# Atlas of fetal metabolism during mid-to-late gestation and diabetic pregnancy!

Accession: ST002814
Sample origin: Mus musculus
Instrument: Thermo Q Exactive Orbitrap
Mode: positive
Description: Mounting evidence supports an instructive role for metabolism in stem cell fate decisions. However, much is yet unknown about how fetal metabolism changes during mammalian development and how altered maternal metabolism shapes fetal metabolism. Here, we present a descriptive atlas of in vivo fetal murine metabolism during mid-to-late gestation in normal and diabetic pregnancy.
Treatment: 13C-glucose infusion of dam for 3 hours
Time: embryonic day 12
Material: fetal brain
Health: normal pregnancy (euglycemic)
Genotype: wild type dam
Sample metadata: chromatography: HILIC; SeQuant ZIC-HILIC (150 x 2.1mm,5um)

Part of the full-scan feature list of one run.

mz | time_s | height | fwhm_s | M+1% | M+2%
142.1220 | 585 | 9.5e3 | 19 | - | -
118.0515 | 585 | 8.2e3 | 32 | - | -
250.1789 | 585 | 8.2e3 | 16 | - | -
212.1295 | 588 | 1.6e5 | 108 | - | -
529.9845 | 588 | 1.0e5 | 19 | - | -
212.0712 | 588 | 5.4e4 | 39 | - | -
290.1442 | 588 | 5.0e4 | 26 | - | -
649.9274 | 588 | 2.5e4 | 32 | - | -
719.0868 | 588 | 2.2e4 | 32 | - | -
131.1174 | 591 | 2.0e5 | 26 | 16 | 22
276.1539 | 591 | 1.4e5 | 29 | - | -
212.1172 | 591 | 4.8e4 | 36 | - | -
265.0547 | 591 | 3.9e4 | 26 | - | -
292.0078 | 591 | 3.5e4 | 16 | - | -
655.1670 | 591 | 2.0e4 | 16 | - | -
360.1378 | 591 | 1.4e4 | 13 | - | -
176.9607 | 591 | 1.2e4 | 16 | - | -
217.1785 | 591 | 1.1e4 | 100 | - | -
200.1272 | 591 | 1.0e4 | 451 | - | -
173.1359 | 591 | 8.7e3 | 13 | - | -
343.0519 | 595 | 1.7e5 | 20 | 13 | -
475.2010 | 595 | 1.3e5 | 23 | 20 | -
336.1382 | 595 | 9.2e4 | 16 | - | -
350.1538 | 595 | 9.1e4 | 16 | - | -
488.1615 | 595 | 5.5e4 | 16 | - | -
516.1831 | 595 | 5.3e4 | 16 | - | -
142.9475 | 595 | 4.9e4 | 19 | - | -
212.0773 | 595 | 4.6e4 | 30 | - | -
290.0966 | 595 | 4.0e4 | 23 | - | -
287.0858 | 595 | 3.5e4 | 19 | - | -
609.1852 | 595 | 3.1e4 | 13 | - | -
204.0262 | 595 | 2.6e4 | 23 | - | -
322.1225 | 595 | 2.1e4 | 13 | - | -
164.0075 | 595 | 2.0e4 | 19 | - | -
158.0438 | 595 | 1.9e4 | 13 | - | -
174.1269 | 595 | 1.1e4 | 23 | - | -
404.0232 | 598 | 1.6e5 | 23 | 13 | -
538.1649 | 598 | 1.4e5 | 20 | 21 | -
340.0788 | 598 | 1.1e5 | 16 | - | -
192.0494 | 598 | 9.0e4 | 16 | - | -
186.9994 | 598 | 4.8e4 | 20 | - | -
342.2002 | 598 | 3.3e4 | 100 | - | -
426.0049 | 598 | 2.3e4 | 13 | - | -
332.0357 | 598 | 2.1e4 | 13 | - | -
349.0606 | 598 | 1.7e4 | 16 | - | -
382.0276 | 598 | 1.0e4 | 16 | - | -
214.0101 | 601 | 6.2e4 | 16 | - | -
231.0364 | 601 | 5.4e4 | 16 | - | -
395.0845 | 601 | 3.2e4 | 20 | - | -
366.1486 | 601 | 3.2e4 | 20 | - | -
262.1379 | 601 | 3.1e4 | 23 | - | -
221.1481 | 601 | 1.9e4 | 26 | - | -
554.1392 | 601 | 1.7e4 | 13 | - | -
206.0543 | 601 | 1.4e4 | 39 | - | -
384.2188 | 601 | 1.1e4 | 112 | - | -
170.1280 | 601 | 8.7e3 | 23 | - | -
250.0495 | 604 | 1.0e5 | 33 | - | -
212.1784 | 604 | 7.0e4 | 53 | - | -
382.1983 | 604 | 6.3e4 | 33 | - | -
399.1423 | 604 | 5.7e4 | 26 | - | -
147.1121 | 604 | 5.3e4 | 23 | - | -
291.0808 | 604 | 3.0e4 | 16 | - | -
176.0909 | 604 | 3.0e4 | 52 | - | -
261.1197 | 604 | 2.5e4 | 30 | - | -
116.0340 | 604 | 2.2e4 | 13 | - | -
339.1382 | 604 | 1.6e4 | 16 | - | -
171.0875 | 604 | 1.4e4 | 33 | - | -
150.0577 | 604 | 1.4e4 | 30 | - | -
198.1227 | 604 | 1.3e4 | 132 | - | -
225.1220 | 604 | 1.1e4 | 93 | - | -
993.2990 | 604 | 8.8e3 | 32 | - | -
172.1153 | 608 | 1.2e5 | 129 | - | -
669.0754 | 608 | 1.2e5 | 16 | 48 | 54
213.0934 | 608 | 9.2e4 | 53 | - | -
919.2300 | 608 | 6.6e4 | 13 | 91 | -
238.0366 | 608 | 6.5e4 | 20 | - | -
930.2206 | 608 | 5.5e4 | 13 | 65 | -
308.5868 | 608 | 4.3e4 | 10 | - | -
74.0968 | 608 | 4.2e4 | 82 | - | -
824.2422 | 608 | 4.2e4 | 20 | - | -
146.1645 | 608 | 3.7e4 | 23 | - | -
484.1136 | 608 | 3.4e4 | 16 | - | -
968.2174 | 608 | 2.8e4 | 13 | 104 | -
70.5704 | 608 | 2.8e4 | 20 | - | -
153.2872 | 608 | 2.4e4 | 16 | - | -
320.1071 | 608 | 2.0e4 | 13 | - | -
212.1194 | 608 | 1.5e4 | 50 | - | -
118.0683 | 608 | 1.5e4 | 325 | - | -
439.2085 | 608 | 1.5e4 | 20 | - | -
754.1727 | 608 | 1.4e4 | 13 | - | -
321.1273 | 608 | 1.4e4 | 20 | - | -
218.1490 | 608 | 1.1e4 | 26 | - | -
434.3320 | 608 | 1.1e4 | 252 | - | -
325.1415 | 608 | 1.0e4 | 535 | - | -
84.0810 | 608 | 9.9e3 | 46 | - | -
180.0858 | 608 | 9.2e3 | 143 | - | -
651.1093 | 611 | 6.0e4 | 20 | 34 | -
284.0513 | 611 | 2.0e4 | 20 | - | -
979.2071 | 611 | 2.0e4 | 13 | 70 | -
143.1172 | 611 | 2.0e4 | 26 | - | -
184.0980 | 611 | 1.8e4 | 36 | - | -
571.5634 | 611 | 1.6e4 | 20 | - | -
349.1335 | 611 | 1.5e4 | 13 | - | -
611.1408 | 611 | 1.2e4 | 13 | - | -
184.1325 | 611 | 1.1e4 | 50 | - | -
171.1196 | 611 | 1.0e4 | 122 | - | -
746.0941 | 614 | 1.2e5 | 20 | 23 | -
537.0960 | 614 | 1.2e5 | 17 | 47 | -
277.1014 | 614 | 9.3e4 | 17 | 21 | -
590.0861 | 614 | 9.0e4 | 20 | 25 | -
355.0168 | 614 | 5.5e4 | 16 | - | -
556.1345 | 614 | 4.2e4 | 16 | - | -
657.1197 | 614 | 3.6e4 | 26 | 34 | -
372.0432 | 614 | 2.9e4 | 13 | - | -
322.0752 | 614 | 1.8e4 | 20 | - | -
166.0855 | 614 | 1.7e4 | 113 | - | -
104.0423 | 614 | 1.5e4 | 133 | - | -
415.2089 | 614 | 1.1e4 | 52 | - | -
274.1746 | 614 | 1.1e4 | 16 | - | -
383.2023 | 614 | 1.0e4 | 17 | - | -
113.0707 | 614 | 8.6e3 | 36 | - | -
612.1240 | 617 | 1.8e5 | 17 | - | -
104.0784 | 617 | 1.2e5 | 13 | - | -
104.1175 | 617 | 1.2e5 | 13 | 10 | 33
188.1148 | 617 | 3.5e4 | 13 | - | -
206.1511 | 617 | 3.1e4 | 30 | - | -
301.1507 | 617 | 2.6e4 | 17 | - | -
375.2215 | 617 | 1.8e4 | 13 | - | -
634.1053 | 617 | 1.8e4 | 13 | - | -
467.9945 | 617 | 1.6e4 | 23 | - | -
749.0760 | 617 | 1.4e4 | 26 | - | -
263.0858 | 621 | 2.3e5 | 17 | 10 | -
711.1224 | 621 | 2.0e5 | 17 | 29 | 15
104.1343 | 621 | 1.0e5 | 23 | - | -
104.1027 | 621 | 9.2e4 | 20 | - | -
273.1463 | 621 | 8.1e4 | 23 | - | -
733.1041 | 621 | 7.8e4 | 17 | - | -
104.0923 | 621 | 5.1e4 | 13 | - | -
104.1015 | 621 | 3.6e4 | 30 | - | -
245.0754 | 621 | 3.5e4 | 17 | - | -
204.1465 | 621 | 3.4e4 | 23 | - | -
203.1822 | 621 | 3.2e4 | 26 | - | -
104.1136 | 621 | 2.9e4 | 30 | - | -
104.1000 | 621 | 2.6e4 | 23 | - | -
203.1394 | 621 | 2.2e4 | 13 | - | -
735.1007 | 621 | 1.6e4 | 20 | - | -
300.1900 | 621 | 1.3e4 | 30 | - | -
167.1058 | 621 | 8.9e3 | 179 | - | -
92.0707 | 621 | 8.3e3 | 146 | - | -
248.0750 | 624 | 1.1e5 | 20 | 12 | -
249.0703 | 624 | 5.9e4 | 17 | - | -
148.0961 | 624 | 2.2e4 | 155 | - | -
168.9888 | 624 | 1.5e4 | 13 | - | -
157.0851 | 624 | 9.2e3 | 130 | - | -
138.0543 | 624 | 8.3e3 | 117 | - | -
104.1354 | 628 | 1.5e5 | 20 | - | -
104.0792 | 628 | 1.3e5 | 13 | - | -
104.1101 | 628 | 1.3e5 | 27 | - | -
104.1034 | 628 | 1.0e5 | 24 | - | -
142.9379 | 628 | 7.8e4 | 17 | - | -
105.1040 | 628 | 5.9e4 | 27 | - | -
137.9825 | 628 | 3.3e4 | 13 | - | -
164.9196 | 628 | 1.9e4 | 13 | - | -
529.9838 | 628 | 1.8e4 | 30 | - | -
176.9607 | 628 | 1.7e4 | 27 | - | -
397.1001 | 628 | 1.4e4 | 13 | - | -
244.0222 | 628 | 1.1e4 | 16 | - | -
104.0938 | 631 | 1.5e5 | 17 | 8 | -
104.1107 | 631 | 1.4e5 | 24 | - | -
116.1067 | 631 | 1.1e4 | 95 | - | -
104.1192 | 634 | 1.5e5 | 23 | - | -
104.0785 | 634 | 1.2e5 | 20 | - | -
104.0964 | 634 | 9.0e4 | 30 | 12 | -
104.1205 | 634 | 5.4e4 | 23 | - | -
104.1141 | 634 | 2.8e4 | 20 | - | -
621.9401 | 634 | 2.7e4 | 30 | - | -
97.0269 | 634 | 1.1e4 | 13 | - | -
290.0708 | 634 | 9.7e3 | 30 | - | -
523.9688 | 637 | 1.8e5 | 26 | 27 | 12
506.9412 | 637 | 1.2e5 | 20 | 33 | 14
117.1019 | 637 | 1.1e5 | 27 | - | -
505.0094 | 637 | 8.7e4 | 23 | 48 | -
564.9952 | 637 | 6.6e4 | 26 | 34 | 25
507.0159 | 637 | 5.4e4 | 26 | 28 | -
524.9525 | 637 | 4.9e4 | 23 | - | -
563.9461 | 637 | 3.8e4 | 23 | 22 | -
990.9109 | 637 | 2.6e4 | 20 | - | -
569.9504 | 637 | 2.5e4 | 33 | 40 | -
985.9654 | 637 | 2.5e4 | 17 | - | -
466.0106 | 637 | 2.1e4 | 27 | - | -
604.9164 | 637 | 2.1e4 | 27 | - | -
626.9000 | 637 | 1.8e4 | 27 | - | -
561.9658 | 637 | 1.8e4 | 23 | - | -
489.9898 | 637 | 1.6e4 | 20 | - | -
528.9219 | 637 | 1.5e4 | 20 | - | -
552.9853 | 637 | 1.5e4 | 23 | - | -
509.9661 | 637 | 1.2e4 | 17 | - | -
599.9756 | 637 | 1.1e4 | 17 | - | -
264.0524 | 637 | 8.8e3 | 40 | - | -
204.0856 | 637 | 7.7e3 | 23 | - | -
231.1423 | 637 | 7.5e3 | 40 | - | -
318.1530 | 637 | 7.0e3 | 36 | - | -
506.9553 | 641 | 1.5e5 | 30 | 20 | 11
541.9793 | 641 | 2.8e4 | 23 | - | -
487.9820 | 641 | 2.5e4 | 20 | 48 | -
212.1216 | 641 | 2.4e4 | 47 | - | -
310.0067 | 641 | 2.2e4 | 17 | - | -
422.0337 | 641 | 1.7e4 | 26 | - | -
192.0494 | 641 | 1.6e4 | 17 | - | -
205.1287 | 641 | 1.3e4 | 23 | - | -
519.0262 | 641 | 1.0e4 | 17 | - | -
585.9271 | 641 | 9.8e3 | 27 | - | -
713.0856 | 641 | 9.2e3 | 17 | - | -
226.0819 | 641 | 8.4e3 | 17 | - | -
397.1629 | 641 | 8.0e3 | 23 | - | -
566.9210 | 641 | 7.4e3 | 23 | - | -
213.0146 | 641 | 7.2e3 | 27 | - | -
200.2002 | 641 | 6.5e3 | 103 | - | -
353.2050 | 641 | 6.5e3 | 33 | - | -
297.0551 | 644 | 1.1e5 | 23 | - | -
193.0334 | 644 | 7.6e4 | 20 | - | -
296.0959 | 644 | 4.7e4 | 20 | 32 | -
256.0287 | 644 | 4.3e4 | 23 | - | -
250.0367 | 644 | 4.0e4 | 43 | 24 | -
606.0808 | 644 | 3.8e4 | 17 | 31 | -
147.0281 | 644 | 3.7e4 | 20 | - | -
265.1103 | 644 | 3.7e4 | 37 | - | -
224.0752 | 644 | 3.5e4 | 20 | - | -
698.9670 | 644 | 3.0e4 | 17 | 49 | 56
299.0615 | 644 | 2.7e4 | 27 | - | -
175.0230 | 644 | 2.5e4 | 13 | - | -
194.0366 | 644 | 2.5e4 | 17 | - | -
274.0389 | 644 | 2.1e4 | 20 | - | -
195.0401 | 644 | 2.0e4 | 17 | - | -
139.0019 | 644 | 1.7e4 | 13 | - | -
284.1951 | 644 | 1.7e4 | 224 | - | -
299.0525 | 644 | 1.5e4 | 23 | - | -
298.1025 | 644 | 1.5e4 | 17 | - | -
408.0443 | 644 | 1.4e4 | 13 | - | -
522.9294 | 644 | 1.3e4 | 23 | - | -
363.1376 | 644 | 1.2e4 | 13 | - | -
225.0788 | 644 | 1.1e4 | 13 | - | -
202.1431 | 644 | 9.7e3 | 126 | - | -
239.1477 | 644 | 9.5e3 | 117 | - | -
118.0498 | 644 | 7.6e3 | 110 | - | -
144.1376 | 644 | 7.3e3 | 27 | - | -
216.0183 | 647 | 2.1e5 | 23 | - | -
217.0217 | 647 | 2.1e5 | 23 | 23 | 8
230.9890 | 647 | 1.2e5 | 23 | 27 | 27
264.0699 | 647 | 9.2e4 | 20 | - | -
368.0388 | 647 | 4.2e4 | 20 | - | -
298.0582 | 647 | 4.0e4 | 20 | - | -
407.0408 | 647 | 2.7e4 | 13 | - | -
238.0909 | 647 | 2.5e4 | 23 | - | -
286.0518 | 647 | 2.4e4 | 17 | - | -
385.0653 | 647 | 2.2e4 | 17 | - | -
212.0486 | 647 | 1.6e4 | 37 | - | -
278.0104 | 647 | 1.5e4 | 41 | - | -
257.0320 | 647 | 1.4e4 | 20 | - | -
256.0414 | 647 | 1.3e4 | 17 | - | -
238.0004 | 647 | 1.2e4 | 41 | - | -
390.0208 | 647 | 1.2e4 | 13 | - | -
300.0645 | 647 | 1.2e4 | 13 | - | -
313.0324 | 647 | 9.2e3 | 13 | - | -
354.0050 | 647 | 7.7e3 | 17 | - | -
232.1168 | 647 | 7.6e3 | 93 | - | -
142.1220 | 647 | 6.8e3 | 40 | - | -
170.1280 | 647 | 5.9e3 | 27 | - | -
341.0012 | 651 | 6.3e4 | 30 | 23 | -
236.9970 | 651 | 3.9e4 | 44 | - | -
528.9386 | 651 | 2.8e4 | 37 | - | -
243.0250 | 651 | 1.3e4 | 17 | - | -
239.0033 | 651 | 1.1e4 | 41 | - | -
347.0213 | 651 | 9.8e3 | 20 | - | -
240.1695 | 651 | 8.5e3 | 216 | - | -
271.2252 | 651 | 8.1e3 | 143 | - | -
344.0116 | 654 | 1.2e4 | 20 | - | -
322.9906 | 654 | 8.9e3 | 20 | - | -
157.0277 | 654 | 8.8e3 | 100 | - | -
253.1785 | 654 | 7.6e3 | 87 | - | -
100.0393 | 654 | 6.6e3 | 64 | - | -
212.1266 | 657 | 1.3e5 | 87 | 7 | -
103.0866 | 657 | 8.8e3 | 120 | - | -
505.9574 | 661 | 9.2e4 | 27 | - | -
546.9840 | 661 | 5.8e4 | 24 | 25 | -
505.9717 | 661 | 4.7e4 | 24 | - | -
522.9849 | 661 | 4.5e4 | 24 | - | -
409.1541 | 661 | 3.8e4 | 17 | - | -
527.9379 | 661 | 2.7e4 | 27 | - | -
603.9329 | 661 | 1.8e4 | 24 | - | -
501.0156 | 661 | 1.3e4 | 17 | - | -
270.1796 | 661 | 1.2e4 | 113 | - | -
262.1422 | 661 | 1.1e4 | 482 | - | -
404.0229 | 661 | 8.6e3 | 17 | - | -
625.9161 | 661 | 8.4e3 | 14 | - | -
190.1556 | 661 | 7.8e3 | 14 | - | -
157.0731 | 661 | 6.2e3 | 24 | - | -
328.0731 | 664 | 1.7e5 | 17 | 11 | -
306.0737 | 664 | 1.0e5 | 17 | - | -
539.1602 | 664 | 3.3e4 | 14 | - | -
344.0470 | 664 | 3.2e4 | 14 | - | -
175.1433 | 664 | 2.4e4 | 17 | - | -
243.1361 | 664 | 2.2e4 | 103 | - | -
164.0075 | 664 | 1.4e4 | 123 | - | -
350.0551 | 664 | 1.3e4 | 14 | - | -
112.0504 | 664 | 9.8e3 | 130 | - | -
562.9622 | 664 | 9.1e3 | 20 | - | -
189.1224 | 664 | 8.9e3 | 103 | - | -
189.1476 | 664 | 8.7e3 | 27 | - | -
219.1328 | 664 | 7.8e3 | 14 | - | -
438.1803 | 667 | 1.6e4 | 14 | - | -
354.2828 | 667 | 8.3e3 | 64 | - | -
551.9504 | 667 | 6.8e3 | 28 | - | -
344.1829 | 671 | 6.8e4 | 25 | 14 | -
212.1248 | 671 | 5.9e4 | 28 | - | -
424.0995 | 671 | 5.7e4 | 17 | 19 | -
133.0796 | 671 | 4.8e4 | 24 | - | -
257.1516 | 671 | 4.3e4 | 82 | - | -
133.1377 | 671 | 2.4e4 | 21 | - | -
133.1019 | 671 | 2.3e4 | 24 | - | -
133.1009 | 671 | 2.3e4 | 17 | - | -
163.1069 | 671 | 2.0e4 | 28 | - | -
298.1856 | 671 | 1.8e4 | 34 | - | -
116.0568 | 671 | 1.0e4 | 21 | - | -
332.0517 | 671 | 9.1e3 | 83 | - | -
230.1736 | 671 | 6.1e3 | 28 | - | -
447.3439 | 671 | 4.6e3 | 25 | - | -
155.0783 | 675 | 5.8e4 | 25 | - | -
136.1066 | 675 | 2.0e4 | 24 | - | -
177.0601 | 675 | 1.9e4 | 21 | - | -
466.1100 | 675 | 1.6e4 | 18 | - | -
70.0655 | 675 | 1.3e4 | 21 | - | -
177.0859 | 675 | 1.1e4 | 28 | - | -
195.0582 | 675 | 7.2e3 | 18 | - | -
133.1129 | 678 | 3.6e4 | 28 | - | -
267.0031 | 678 | 1.6e4 | 14 | - | -
214.6454 | 678 | 1.4e4 | 21 | - | -
271.9585 | 678 | 1.2e4 | 14 | - | -
265.0545 | 678 | 8.1e3 | 76 | - | -
240.9238 | 678 | 7.5e3 | 77 | - | -
274.1745 | 678 | 7.4e3 | 18 | - | -
142.9474 | 682 | 7.8e4 | 83 | - | -
185.1276 | 682 | 3.8e4 | 32 | - | -
235.1634 | 682 | 1.5e4 | 24 | - | -
201.9719 | 682 | 1.3e4 | 80 | - | -
158.9212 | 682 | 1.1e4 | 73 | - | -
262.9055 | 682 | 8.1e3 | 63 | - | -
239.9310 | 682 | 7.4e3 | 66 | - | -
260.0092 | 682 | 6.7e3 | 56 | - | -
186.9110 | 682 | 6.0e3 | 21 | - | -
100.1121 | 685 | 1.2e5 | 46 | - | -
212.1328 | 685 | 2.1e4 | 42 | - | -
218.9831 | 685 | 1.6e4 | 103 | - | -
206.1382 | 685 | 6.1e3 | 66 | - | -
369.2474 | 689 | 1.2e5 | 28 | 20 | -
358.0277 | 689 | 4.1e4 | 21 | - | -
362.9829 | 689 | 2.3e4 | 28 | - | -
242.9059 | 689 | 6.1e3 | 49 | - | -
598.0646 | 692 | 1.8e5 | 17 | 28 | 16
603.0207 | 692 | 5.3e4 | 17 | 24 | 18
405.0070 | 692 | 3.9e4 | 17 | - | -
604.0845 | 692 | 2.8e4 | 17 | - | -
179.1276 | 692 | 2.7e4 | 32 | - | -
601.0745 | 692 | 2.3e4 | 17 | - | -
222.1112 | 692 | 5.4e3 | 31 | - | -
201.1225 | 692 | 4.7e3 | 59 | - | -
357.2474 | 695 | 1.4e5 | 28 | 17 | -
212.0138 | 695 | 6.2e4 | 52 | - | -
212.0730 | 695 | 3.2e4 | 28 | - | -
174.1593 | 695 | 2.6e4 | 32 | - | -
625.0025 | 695 | 1.9e4 | 17 | - | -
422.0335 | 695 | 1.7e4 | 24 | - | -
541.0214 | 695 | 1.1e4 | 21 | - | -
101.1154 | 695 | 8.1e3 | 38 | - | -
190.1308 | 695 | 7.0e3 | 14 | - | -
406.2204 | 695 | 6.5e3 | 48 | - | -
253.1460 | 695 | 5.5e3 | 56 | - | -
185.1529 | 695 | 5.2e3 | 21 | - | -
563.9743 | 699 | 5.3e4 | 32 | 28 | 14
212.0574 | 699 | 4.7e4 | 11 | - | -
545.9777 | 699 | 3.8e4 | 32 | - | -
562.9907 | 699 | 3.3e4 | 28 | 22 | -
586.9906 | 699 | 3.0e4 | 28 | 32 | -
585.9564 | 699 | 2.0e4 | 32 | - | -
545.9607 | 699 | 1.5e4 | 32 | - | -
527.0047 | 699 | 1.3e4 | 21 | - | -
643.9392 | 699 | 1.3e4 | 32 | - | -
561.9411 | 699 | 1.0e4 | 28 | - | -
529.0113 | 699 | 9.5e3 | 21 | - | -
205.1174 | 699 | 8.3e3 | 56 | - | -
178.9853 | 699 | 7.0e3 | 77 | - | -
152.0698 | 699 | 6.4e3 | 24 | - | -
166.0491 | 699 | 5.2e3 | 39 | - | -
372.2140 | 703 | 6.3e4 | 24 | 16 | -
183.1094 | 703 | 2.8e4 | 24 | - | -
581.0010 | 703 | 2.2e4 | 28 | - | -
162.1249 | 703 | 1.6e4 | 28 | - | -
205.0918 | 703 | 1.4e4 | 21 | - | -
567.9596 | 703 | 1.2e4 | 28 | - | -
665.9228 | 703 | 7.4e3 | 24 | - | -
